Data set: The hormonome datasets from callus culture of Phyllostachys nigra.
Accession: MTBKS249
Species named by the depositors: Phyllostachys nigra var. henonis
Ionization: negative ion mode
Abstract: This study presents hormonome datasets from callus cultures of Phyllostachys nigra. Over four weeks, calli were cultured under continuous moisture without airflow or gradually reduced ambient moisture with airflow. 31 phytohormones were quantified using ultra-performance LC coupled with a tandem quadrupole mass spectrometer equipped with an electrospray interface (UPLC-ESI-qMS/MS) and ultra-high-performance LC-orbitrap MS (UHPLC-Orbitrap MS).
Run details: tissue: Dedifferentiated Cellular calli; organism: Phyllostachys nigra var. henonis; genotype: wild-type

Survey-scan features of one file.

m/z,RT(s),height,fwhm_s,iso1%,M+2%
328.223,1173,4.8e6,9,-,-
322.203,1177,3.6e4,11,-,-
328.123,1179,2.5e3,2,-,-
328.178,1180,3.2e3,9,-,-
322.212,1184,1.2e3,3,-,-
328.168,1187,1.5e3,4,-,-
328.120,1187,1.8e3,3,-,-
322.212,1189,1.4e3,3,-,-
328.120,1191,2.1e3,5,-,-
322.212,1197,3.1e3,8,-,-
328.158,1197,2.6e3,5,-,-
328.149,1201,2.7e3,9,-,-
322.136,1203,1.8e4,10,-,-
328.104,1203,1.5e3,3,-,-
328.177,1204,2.2e3,4,-,-
328.140,1206,2.9e3,18,-,-
322.187,1213,3.6e3,5,-,-
328.177,1216,2.0e3,10,-,-
322.130,1220,1.6e3,9,-,-
328.089,1223,2.0e3,3,-,-
328.177,1226,1.7e3,3,-,-
